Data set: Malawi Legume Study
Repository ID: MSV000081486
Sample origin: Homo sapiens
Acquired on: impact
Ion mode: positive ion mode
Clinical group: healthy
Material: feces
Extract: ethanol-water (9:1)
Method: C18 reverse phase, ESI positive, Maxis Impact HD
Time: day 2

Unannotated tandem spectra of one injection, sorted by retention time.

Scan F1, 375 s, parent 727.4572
104.105 <6>
142.062 <4>
145.087 <6>
184.100 <5>
186.064 <4>
227.124 <6>
248.921 <7>
253.199 <5>
287.147 <5>
295.067 <5>
338.076 <6>
340.904 <6>
351.968 <7>
362.050 <9>
376.201 <5>
388.401 <8>
419.229 <5>
431.325 <5>
435.082 <9>
438.919 <5>
534.273 <5>
543.378 <6>
580.857 <5>
588.370 <6>
614.725 <5>
618.259 <7>
632.894 <10>
641.355 <7>
642.360 <5>
646.000 <5>
662.057 <5>
664.342 <5>
666.940 <6>
671.182 <7>
725.327 <7>
727.465 <100>

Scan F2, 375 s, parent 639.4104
148.010 <11>
180.074 <6>
198.051 <7>
199.095 <5>
241.184 <5>
252.919 <6>
255.112 <8>
271.094 <5>
284.905 <6>
294.992 <5>
313.103 <5>
314.027 <5>
354.020 <6>
354.831 <7>
363.099 <7>
391.201 <7>
393.170 <9>
399.249 <9>
460.221 <6>
475.224 <5>
476.222 <6>
487.729 <7>
494.150 <6>
497.406 <7>
505.800 <6>
518.308 <5>
540.153 <9>
553.295 <12>
558.245 <5>
565.229 <5>
569.496 <9>
574.983 <5>
597.028 <5>
637.096 <5>
637.396 <6>
639.408 <100>

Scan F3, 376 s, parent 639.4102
127.037 <3>
202.040 <4>
215.086 <3>
224.955 <4>
232.926 <3>
233.999 <3>
255.895 <3>
286.007 <3>
286.071 <4>
286.929 <4>
308.883 <4>
313.037 <4>
315.988 <3>
317.202 <4>
319.177 <3>
342.168 <3>
357.238 <3>
358.111 <3>
387.073 <3>
437.036 <3>
437.162 <4>
445.082 <3>
512.746 <5>
535.592 <5>
539.343 <3>
551.126 <3>
551.825 <3>
554.317 <3>
577.534 <4>
578.154 <3>
614.008 <3>
618.433 <4>
622.042 <6>
637.355 <3>
637.429 <3>
639.412 <100>

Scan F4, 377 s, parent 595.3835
104.105 <3>
119.089 <3>
139.074 <3>
156.082 <7>
157.098 <3>
167.009 <3>
176.990 <3>
184.032 <2>
191.179 <3>
195.058 <4>
209.023 <4>
213.158 <3>
228.922 <3>
248.980 <3>
259.122 <4>
296.961 <2>
304.158 <3>
313.272 <4>
314.270 <3>
331.016 <5>
387.113 <4>
409.342 <3>
469.133 <3>
492.373 <5>
494.241 <3>
513.065 <3>
520.968 <3>
525.568 <4>
540.003 <3>
553.094 <3>
572.534 <5>
576.057 <6>
591.447 <3>
592.339 <3>
593.305 <3>
595.382 <100>

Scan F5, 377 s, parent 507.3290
125.028 <7>
143.119 <7>
155.011 <8>
155.061 <6>
184.076 <15>
195.006 <10>
203.064 <7>
210.071 <7>
239.239 <7>
261.186 <6>
276.937 <9>
294.114 <8>
319.989 <7>
325.284 <13>
329.953 <7>
331.215 <6>
331.281 <11>
343.264 <9>
359.663 <9>
366.325 <10>
367.279 <9>
379.337 <7>
388.959 <7>
396.016 <9>
414.031 <10>
436.514 <9>
445.280 <8>
452.507 <9>
462.995 <9>
465.025 <9>
465.211 <6>
467.044 <6>
502.349 <8>
504.233 <9>
504.284 <8>
507.335 <100>

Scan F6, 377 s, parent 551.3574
104.109 <3>
127.028 <4>
134.967 <5>
141.052 <6>
154.940 <3>
156.946 <3>
184.079 <3>
185.059 <3>
199.092 <5>
238.141 <4>
250.882 <4>
256.948 <3>
269.139 <4>
297.053 <3>
298.350 <3>
340.146 <3>
342.991 <5>
359.026 <4>
398.115 <5>
419.164 <4>
425.209 <4>
429.911 <3>
436.210 <4>
451.218 <4>
454.242 <3>
488.919 <5>
495.227 <4>
495.268 <3>
497.578 <4>
526.287 <5>
527.474 <4>
529.769 <4>
533.339 <3>
533.831 <3>
548.321 <7>
551.355 <100>

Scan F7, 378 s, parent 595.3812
104.105 <6>
171.065 <4>
180.964 <6>
195.000 <5>
203.052 <6>
227.037 <6>
234.995 <6>
242.288 <4>
251.984 <6>
265.007 <8>
283.016 <4>
294.009 <5>
296.106 <7>
299.172 <6>
301.118 <9>
310.911 <7>
313.257 <5>
323.239 <5>
337.276 <13>
339.293 <9>
354.215 <5>
369.145 <6>
389.135 <9>
461.971 <5>
464.293 <5>
478.345 <7>
487.296 <5>
501.974 <8>
505.767 <6>
521.197 <5>
573.277 <5>
582.847 <6>
583.025 <6>
592.036 <7>
593.383 <11>
595.380 <100>

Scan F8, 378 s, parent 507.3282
103.075 <5>
104.104 <7>
121.119 <6>
123.116 <4>
126.947 <3>
126.970 <4>
137.078 <3>
154.136 <4>
158.987 <3>
184.044 <7>
184.068 <5>
204.030 <3>
235.135 <5>
254.262 <3>
325.278 <4>
331.202 <4>
337.270 <9>
348.143 <6>
365.311 <4>
366.310 <5>
376.982 <4>
392.168 <3>
397.272 <4>
423.663 <4>
428.014 <4>
438.295 <5>
452.023 <4>
453.501 <3>
455.274 <4>
456.222 <4>
467.263 <3>
492.074 <7>
492.207 <3>
496.059 <4>
505.336 <9>
507.330 <100>

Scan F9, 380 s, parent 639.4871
140.056 <2>
227.130 <2>
261.049 <2>
310.964 <2>
312.203 <2>
318.097 <3>
321.210 <12>
322.211 <3>
327.034 <2>
330.210 <2>
337.107 <5>
337.170 <2>
339.164 <2>
339.222 <83>
339.669 <2>
340.226 <22>
341.231 <4>
345.240 <3>
355.212 <3>
356.220 <2>
357.232 <100>
358.234 <16>
359.241 <6>
360.243 <2>
361.120 <2>
361.218 <4>
375.058 <3>
375.242 <54>
376.249 <6>
380.253 <3>
458.655 <2>
533.092 <2>
557.241 <3>
566.159 <2>
600.436 <2>
639.492 <97>

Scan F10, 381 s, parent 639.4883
188.096 <5>
197.069 <5>
245.942 <5>
247.244 <6>
294.242 <5>
312.927 <6>
312.973 <5>
316.931 <6>
339.221 <100>
340.236 <16>
340.319 <8>
357.231 <38>
358.225 <19>
359.234 <6>
360.081 <5>
375.241 <54>
397.185 <7>
404.129 <6>
425.236 <5>
440.968 <5>
458.252 <7>
476.211 <6>
487.230 <6>
488.262 <7>
520.736 <6>
522.385 <7>
538.076 <5>
539.728 <5>
541.389 <6>
578.342 <6>
579.295 <7>
599.533 <9>
616.149 <7>
626.343 <5>
636.371 <5>
639.487 <88>

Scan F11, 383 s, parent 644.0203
105.032 <64>
114.961 <56>
122.064 <81>
140.068 <56>
174.036 <56>
177.013 <67>
207.075 <64>
208.211 <69>
282.120 <78>
291.161 <94>
302.190 <58>
342.312 <64>
348.142 <83>
363.292 <78>
379.998 <64>
431.322 <67>
433.184 <58>
438.964 <61>
443.844 <100>
459.251 <69>
475.221 <61>
485.281 <72>
544.333 <69>
549.287 <58>
560.343 <94>
569.680 <69>
598.953 <64>
599.188 <61>
600.993 <69>
607.067 <64>
608.289 <72>
614.996 <58>
626.379 <89>
627.395 <86>
640.508 <67>
641.944 <72>

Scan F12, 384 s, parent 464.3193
80.946 <10>
107.085 <10>
141.069 <12>
144.001 <10>
155.010 <9>
173.018 <17>
181.056 <9>
181.987 <11>
193.082 <8>
220.102 <12>
243.218 <12>
278.857 <15>
287.011 <10>
291.281 <11>
292.301 <100>
293.302 <15>
310.319 <20>
311.237 <10>
312.308 <11>
316.958 <10>
327.277 <10>
338.115 <14>
390.271 <11>
401.251 <13>
404.970 <11>
425.687 <9>
429.269 <11>
435.180 <12>
440.965 <14>
441.195 <11>
445.288 <13>
446.291 <19>
447.268 <12>
448.217 <9>
448.333 <10>
461.383 <11>

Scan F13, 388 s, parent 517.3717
104.106 <5>
110.068 <5>
125.001 <6>
157.091 <7>
184.074 <23>
206.031 <4>
243.110 <5>
248.096 <7>
248.892 <7>
268.903 <6>
285.171 <7>
290.163 <5>
294.959 <5>
325.267 <5>
331.017 <5>
334.294 <7>
342.842 <6>
415.666 <5>
418.920 <7>
419.195 <5>
427.231 <6>
449.126 <5>
454.512 <9>
459.247 <5>
475.866 <5>
482.266 <5>
482.657 <5>
483.209 <7>
491.194 <5>
493.252 <5>
496.120 <13>
499.155 <7>
502.345 <5>
505.329 <5>
511.332 <10>
517.373 <100>

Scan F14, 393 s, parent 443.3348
97.027 <4>
132.986 <4>
137.058 <5>
153.048 <9>
155.085 <4>
156.020 <4>
184.121 <8>
205.117 <4>
209.054 <4>
220.993 <5>
228.121 <7>
241.077 <5>
274.906 <6>
291.905 <5>
298.062 <7>
301.139 <8>
302.879 <6>
307.071 <6>
341.387 <6>
344.226 <5>
345.200 <6>
357.212 <4>
364.380 <4>
371.068 <7>
373.235 <7>
387.171 <5>
400.301 <6>
402.095 <6>
406.687 <6>
409.020 <5>
411.808 <7>
425.756 <6>
441.193 <4>
441.330 <9>
441.737 <4>
443.335 <100>

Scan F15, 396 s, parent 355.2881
90.973 <4>
95.027 <7>
117.074 <14>
131.090 <5>
147.109 <4>
185.031 <4>
198.972 <6>
203.823 <8>
230.145 <5>
245.241 <4>
260.942 <6>
285.169 <3>
301.155 <4>
304.284 <6>
306.904 <6>
313.294 <5>
315.664 <7>
325.720 <7>
331.308 <5>
338.328 <4>
349.318 <6>
351.193 <10>
353.168 <4>
355.283 <100>

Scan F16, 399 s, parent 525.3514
88.037 <7>
104.105 <15>
117.089 <17>
133.092 <7>
134.115 <7>
147.118 <9>
184.074 <62>
185.074 <7>
197.200 <7>
213.843 <9>
245.947 <5>
283.229 <6>
309.191 <7>
319.065 <9>
341.308 <56>
353.306 <5>
356.229 <12>
422.017 <6>
433.439 <7>
465.234 <23>
468.358 <11>
490.103 <6>
501.538 <6>
504.000 <7>
504.279 <6>
504.325 <6>
505.350 <7>
505.769 <10>
508.264 <6>
509.386 <8>
510.405 <6>
522.313 <15>
522.355 <24>
522.603 <7>
523.364 <10>
525.352 <100>

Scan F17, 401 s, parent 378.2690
107.083 <21>
153.096 <22>
177.112 <19>
179.014 <19>
183.212 <21>
221.130 <13>
224.935 <20>
244.997 <19>
250.977 <22>
259.979 <27>
269.945 <16>
271.097 <25>
273.800 <16>
325.098 <22>
339.218 <14>
354.735 <19>
359.180 <15>
361.301 <24>
372.217 <17>
376.280 <18>
376.318 <34>
378.272 <100>

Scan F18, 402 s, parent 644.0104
89.059 <12>
104.108 <5>
162.998 <5>
171.022 <8>
222.096 <5>
232.118 <4>
257.188 <6>
265.256 <11>
285.248 <6>
286.993 <7>
309.960 <7>
339.218 <7>
341.298 <7>
343.198 <6>
344.216 <5>
381.234 <5>
407.366 <5>
438.010 <5>
451.825 <5>
455.286 <5>
463.219 <5>
466.364 <5>
467.246 <5>
508.451 <5>
517.254 <7>
521.313 <5>
529.008 <6>
594.520 <5>
599.544 <6>
602.068 <5>
602.912 <6>
622.158 <6>
630.311 <5>
636.874 <6>
641.932 <5>
644.010 <100>

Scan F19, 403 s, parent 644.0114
129.043 <7>
149.035 <7>
189.095 <4>
204.986 <7>
210.079 <5>
211.043 <8>
228.028 <5>
260.082 <5>
260.932 <4>
281.196 <7>
321.041 <5>
329.073 <4>
330.153 <5>
343.929 <6>
377.283 <4>
422.842 <6>
459.251 <4>
498.296 <7>
505.179 <4>
509.410 <5>
519.184 <8>
521.784 <6>
527.302 <5>
538.221 <7>
560.330 <5>
562.571 <4>
600.347 <6>
601.024 <5>
622.039 <5>
623.197 <6>
624.960 <5>
627.187 <7>
631.504 <6>
641.513 <5>
642.280 <5>
644.010 <100>

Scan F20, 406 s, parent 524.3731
88.035 <3>
104.105 <6>
105.108 <3>
125.000 <9>
146.981 <3>
167.982 <5>
184.074 <100>
184.813 <4>
184.989 <3>
185.071 <5>
185.917 <3>
213.029 <3>
251.115 <5>
261.227 <3>
285.078 <3>
292.109 <3>
326.093 <3>
328.804 <5>
331.210 <3>
339.288 <3>
340.301 <4>
341.222 <3>
341.301 <18>
342.314 <10>
354.080 <3>
421.278 <3>
430.791 <4>
465.240 <8>
466.249 <3>
477.230 <3>
487.708 <3>
503.698 <3>
506.358 <3>
522.033 <3>
522.358 <10>
524.378 <52>

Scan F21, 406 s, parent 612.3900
136.074 <10>
137.081 <10>
154.090 <7>
157.016 <6>
172.097 <8>
199.941 <7>
200.127 <10>
220.010 <6>
234.049 <19>
235.034 <9>
268.984 <7>
270.318 <7>
290.084 <12>
343.005 <8>
425.408 <10>
430.819 <8>
436.891 <7>
448.326 <8>
465.117 <7>
466.341 <16>
514.292 <7>
526.290 <7>
530.323 <8>
557.479 <9>
558.358 <100>
559.316 <7>
559.355 <17>
560.354 <10>
562.614 <7>
566.276 <7>
574.024 <9>
576.348 <9>
579.258 <10>
592.006 <7>
593.262 <11>
612.386 <7>

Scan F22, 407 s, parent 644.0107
81.069 <5>
145.050 <9>
155.893 <6>
176.067 <7>
203.000 <6>
206.012 <6>
207.103 <10>
214.898 <5>
232.932 <9>
252.901 <6>
254.913 <8>
259.971 <6>
283.066 <8>
307.079 <8>
311.999 <7>
332.186 <7>
341.313 <6>
378.234 <5>
459.200 <8>
496.755 <8>
504.360 <6>
511.232 <7>
513.295 <7>
526.285 <6>
531.248 <10>
542.012 <7>
556.347 <8>
560.316 <8>
587.000 <6>
589.311 <11>
596.057 <7>
623.035 <5>
628.615 <6>
640.994 <8>
641.511 <10>
644.010 <100>

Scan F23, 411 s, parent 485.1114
98.984 <11>
104.106 <54>
124.999 <11>
127.147 <6>
137.139 <9>
155.018 <7>
162.118 <13>
184.076 <42>
225.039 <6>
226.952 <6>
246.723 <9>
262.921 <6>
281.029 <6>
301.057 <6>
307.161 <6>
313.274 <10>
341.306 <100>
342.311 <46>
343.945 <6>
344.228 <6>
359.146 <7>
394.196 <6>
421.282 <6>
422.301 <7>
426.815 <6>
464.302 <13>
464.355 <6>
465.301 <6>
465.329 <8>
467.522 <7>
482.209 <6>
482.317 <41>
482.364 <40>
483.255 <12>
483.361 <34>
485.111 <30>

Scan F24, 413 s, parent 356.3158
77.003 <13>
99.054 <12>
116.069 <27>
117.079 <10>
130.047 <17>
131.086 <8>
158.961 <8>
169.088 <13>
176.138 <10>
178.970 <12>
203.180 <12>
212.985 <27>
215.995 <13>
219.878 <9>
220.936 <13>
235.116 <10>
237.024 <14>
240.273 <9>
261.271 <10>
265.124 <10>
265.946 <11>
288.924 <14>
296.296 <11>
303.180 <8>
313.207 <8>
314.314 <9>
330.014 <10>
332.308 <26>
338.325 <8>
339.231 <9>
349.319 <9>
352.797 <12>
352.999 <8>
354.224 <8>
354.314 <8>
356.313 <100>

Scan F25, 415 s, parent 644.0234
131.110 <85>
137.071 <100>
196.006 <70>
208.950 <73>
231.065 <79>
245.072 <67>
245.121 <55>
275.990 <52>
286.929 <91>
286.977 <97>
291.818 <52>
327.091 <52>
353.209 <94>
358.985 <70>
409.912 <52>
465.385 <55>
466.230 <48>
496.292 <85>
502.200 <82>
508.501 <100>
526.984 <67>
539.006 <64>
552.225 <55>
564.200 <67>
583.282 <97>
595.403 <70>
597.413 <88>
599.056 <55>
606.365 <70>
608.181 <52>
619.040 <52>
624.438 <79>
624.806 <64>
634.398 <61>
642.364 <64>
642.480 <94>

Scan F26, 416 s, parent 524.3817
81.070 <4>
86.103 <5>
100.074 <8>
104.106 <19>
106.045 <8>
122.029 <5>
125.000 <16>
155.009 <4>
167.986 <5>
184.043 <8>
184.075 <100>
185.075 <7>
198.049 <3>
235.028 <3>
250.909 <3>
283.059 <3>
300.880 <4>
303.134 <5>
320.882 <3>
329.172 <4>
339.292 <6>
341.259 <8>
341.304 <30>
342.307 <6>
346.032 <7>
353.298 <4>
354.296 <12>
368.917 <4>
390.971 <3>
421.279 <7>
423.192 <3>
457.378 <3>
465.277 <4>
496.130 <7>
504.339 <8>
522.348 <16>

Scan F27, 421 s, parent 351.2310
99.064 <8>
131.086 <6>
173.133 <6>
222.093 <7>
233.106 <6>
243.943 <5>
252.237 <6>
305.059 <5>
305.248 <7>
329.175 <6>
345.194 <8>
349.243 <5>
349.365 <6>
351.235 <100>

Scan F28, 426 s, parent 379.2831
79.052 <5>
99.016 <6>
133.088 <4>
193.090 <6>
205.056 <3>
305.140 <4>
340.791 <3>
343.199 <9>
344.047 <3>
360.218 <4>
361.203 <7>
361.231 <6>
363.204 <3>
368.377 <6>
376.778 <5>
377.152 <6>
377.219 <3>
377.264 <6>
379.280 <100>

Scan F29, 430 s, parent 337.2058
95.085 <17>
110.099 <13>
112.994 <11>
140.988 <13>
148.991 <13>
155.014 <15>
159.012 <12>
165.020 <18>
170.970 <16>
174.991 <11>
176.981 <22>
181.011 <13>
181.056 <25>
183.038 <21>
189.012 <34>
189.045 <14>
191.005 <11>
208.048 <16>
209.011 <25>
211.030 <13>
237.089 <13>
241.069 <15>
242.080 <17>
249.117 <13>
252.078 <15>
253.067 <14>
255.089 <17>
265.072 <16>
267.093 <18>
283.090 <13>
319.197 <38>
321.315 <12>
335.168 <41>
337.205 <100>

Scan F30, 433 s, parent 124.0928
99.944 <100>
112.040 <77>
119.958 <67>

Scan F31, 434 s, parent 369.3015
97.003 <4>
101.071 <7>
114.136 <4>
163.150 <6>
184.072 <5>
188.051 <6>
209.090 <4>
239.243 <5>
246.927 <3>
273.988 <5>
292.115 <3>
292.299 <3>
299.187 <3>
302.161 <6>
324.204 <3>
326.209 <4>
350.248 <4>
365.219 <4>
365.419 <4>
367.180 <4>
367.255 <3>
369.299 <100>

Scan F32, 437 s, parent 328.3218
81.071 <9>
95.084 <17>
131.076 <9>
136.022 <7>
183.038 <12>
199.146 <6>
210.203 <6>
229.994 <7>
238.082 <8>
283.178 <7>
286.972 <6>
299.243 <9>
309.207 <5>
310.312 <11>
311.314 <6>
326.315 <7>
326.385 <14>
328.325 <100>

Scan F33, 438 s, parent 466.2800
98.979 <11>
115.962 <6>
121.102 <13>
124.015 <7>
127.147 <5>
142.027 <7>
149.137 <6>
155.010 <18>
171.017 <5>
174.975 <6>
253.092 <5>
279.021 <6>
285.247 <7>
294.282 <5>
294.318 <100>
295.320 <48>
312.327 <58>
313.337 <18>
323.266 <8>
325.308 <5>
339.228 <7>
345.250 <5>
392.292 <9>
403.781 <8>
421.283 <5>
423.288 <36>
425.177 <6>
425.296 <18>
432.791 <6>
448.330 <28>
449.317 <11>
449.384 <5>
450.342 <7>
456.025 <5>
461.708 <9>
466.279 <10>

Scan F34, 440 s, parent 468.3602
75.043 <3>
81.071 <2>
95.084 <2>
98.985 <2>
142.027 <4>
155.010 <5>
163.071 <2>
173.022 <2>
198.052 <2>
260.000 <2>
285.247 <2>
294.037 <2>
294.316 <42>
295.323 <10>
296.324 <2>
312.330 <16>
313.327 <4>
314.344 <2>
327.278 <2>
333.228 <3>
357.228 <2>
365.243 <2>
384.233 <2>
392.291 <4>
407.279 <2>
419.792 <2>
423.287 <2>
425.301 <6>
426.307 <3>
428.257 <2>
436.309 <2>
448.323 <4>
449.327 <3>
450.333 <7>
466.246 <4>
466.330 <100>

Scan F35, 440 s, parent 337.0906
193.084 <48>
202.130 <45>
207.173 <57>
214.874 <38>
268.046 <45>
280.127 <81>
288.985 <100>
303.313 <62>
321.337 <48>
335.294 <48>
335.311 <71>

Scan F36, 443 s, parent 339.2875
123.115 <5>
130.162 <4>
145.016 <3>
162.113 <6>
202.114 <6>
214.074 <4>
220.154 <7>
226.212 <3>
229.066 <5>
235.069 <4>
245.014 <5>
261.935 <4>
277.127 <6>
288.009 <4>
321.284 <4>
326.240 <5>
329.159 <8>
337.106 <100>
337.270 <16>
339.285 <57>

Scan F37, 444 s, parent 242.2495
97.101 <13>
106.953 <11>
107.058 <11>
134.993 <17>
158.972 <8>
167.019 <10>
168.178 <9>
172.991 <9>
183.089 <9>
218.949 <7>
242.251 <100>

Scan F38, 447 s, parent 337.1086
129.075 <3>
133.082 <3>
138.073 <3>
149.133 <2>
185.027 <3>
195.185 <3>
209.194 <2>
213.095 <3>
227.088 <3>
247.166 <2>
261.253 <2>
294.235 <3>
303.290 <4>
321.200 <3>
323.117 <2>
331.215 <5>
332.220 <2>
333.167 <3>
334.285 <2>
337.106 <100>

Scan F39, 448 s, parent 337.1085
80.948 <3>
109.100 <1>
115.077 <2>
130.087 <2>
151.111 <2>
196.168 <2>
204.899 <3>
223.838 <2>
237.144 <3>
239.239 <3>
276.226 <3>
294.240 <6>
313.206 <4>
313.930 <3>
314.213 <1>
329.886 <1>
331.220 <6>
332.215 <2>
332.244 <2>
335.183 <2>
335.230 <2>
337.106 <100>

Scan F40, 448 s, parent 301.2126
80.947 <3>
83.047 <4>
101.071 <4>
110.102 <3>
131.109 <3>
141.169 <4>
159.996 <3>
188.910 <3>
189.197 <4>
197.097 <3>
221.223 <5>
240.240 <12>
257.245 <6>
258.252 <24>
259.254 <4>
261.114 <4>
274.901 <4>
276.255 <8>
277.280 <3>
283.160 <2>
298.358 <3>
299.170 <3>
301.212 <100>
